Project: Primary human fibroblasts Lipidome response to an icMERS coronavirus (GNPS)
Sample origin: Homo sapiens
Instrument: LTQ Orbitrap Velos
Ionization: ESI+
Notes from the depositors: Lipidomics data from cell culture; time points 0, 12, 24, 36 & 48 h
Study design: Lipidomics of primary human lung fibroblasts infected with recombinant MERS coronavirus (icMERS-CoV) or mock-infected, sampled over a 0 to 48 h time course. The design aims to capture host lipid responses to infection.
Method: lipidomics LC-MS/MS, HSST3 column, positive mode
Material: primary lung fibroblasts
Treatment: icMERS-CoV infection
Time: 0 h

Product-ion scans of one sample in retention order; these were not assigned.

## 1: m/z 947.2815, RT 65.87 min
603.7776 128
636.9432 140
762.9587 117
814.9581 122
815.7845 129
845.9238 122
856.2537 164
871.1249 136
886.9469 231
888.1074 262
888.9604 181
897.9779 221
910.9429 159
911.8541 206
915.0000 159
915.9899 152
928.9197 999
929.9578 705

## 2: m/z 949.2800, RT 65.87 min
542.6268 148
638.5767 118
681.6898 178
721.7650 268
839.5964 131
846.9258 132
861.9963 205
882.0901 129
888.9414 287
890.8007 251
900.0300 130
914.0175 302
916.9629 160
917.9879 117
919.3900 168
930.9967 999
931.9648 954
932.8956 264

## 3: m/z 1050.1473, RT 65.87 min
268.2992 22
296.3299 22
524.5753 500
525.5786 999
526.5822 518

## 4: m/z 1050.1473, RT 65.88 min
524.7886 582
525.6746 999
526.5742 459
527.2623 25

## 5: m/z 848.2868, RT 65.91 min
149.0443 690
167.0549 134
184.0726 239
221.0835 999
222.0839 229
223.0797 176
225.0421 831
226.0420 191
227.0381 137
239.0938 519
240.0947 131
241.0905 110
281.0501 237
295.1019 261
297.0990 104
299.0605 364
300.0612 147
301.0577 134

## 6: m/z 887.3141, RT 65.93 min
563.8243 99
616.3578 99
631.6665 115
660.7914 90
688.7928 89
702.7754 150
799.6234 88
826.8516 182
827.8811 401
828.8441 184
829.9481 162
851.1659 129
852.0327 112
855.1403 118
855.9570 178
868.9073 923
869.9104 999
870.9347 168

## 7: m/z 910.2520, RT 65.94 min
149.0444 921
221.0837 805
222.0836 310
223.0796 375
225.0420 565
239.0940 427
281.0502 294
299.0609 503
301.0576 451
341.0162 382
343.0142 485
355.0689 687
356.0688 564
357.0659 999
358.0663 297
359.0289 576
360.0276 516
361.0242 773

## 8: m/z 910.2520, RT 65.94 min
281.1154 107
283.0596 95
341.0298 164
342.0762 135
343.0336 235
344.0312 103
355.1713 276
356.1351 209
357.1799 439
358.0934 152
359.1542 132
429.1475 399
430.1394 491
431.1529 999
432.1276 520
433.1449 409
891.9626 97
893.1050 204

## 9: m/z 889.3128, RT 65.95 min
503.5305 112
532.6110 176
564.7465 132
683.7848 107
742.8995 155
759.2079 172
802.3467 190
810.8706 127
829.0059 138
829.8783 471
830.9685 269
831.8676 462
846.8518 184
857.0555 170
857.9604 109
870.9147 999
871.9557 961
872.9475 208

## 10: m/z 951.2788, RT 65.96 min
641.5901 93
651.5935 223
653.5494 126
863.8448 124
865.8987 168
866.8723 289
874.0470 124
875.0935 158
880.3186 84
890.5212 215
892.0189 252
892.9569 254
913.9850 109
915.9136 275
916.9160 137
932.9691 593
933.9434 999
935.0359 166

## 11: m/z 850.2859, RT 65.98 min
149.0443 717
151.0412 207
167.0546 204
184.0726 879
221.0834 999
222.0844 387
223.0800 586
225.0422 839
226.0420 314
227.0384 529
239.0939 558
240.0948 232
241.0911 304
281.0496 226
295.1021 202
299.0603 330
300.0610 227
301.0577 342

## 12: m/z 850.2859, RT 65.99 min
207.0038 246
209.0591 202
221.0620 725
222.0654 405
223.0772 581
281.0806 242
283.1025 224
295.1196 556
296.1104 434
297.1255 753
298.1260 208
369.1348 530
370.1790 559
371.1502 999
372.1552 433
373.1171 275
832.0249 176
833.2284 713
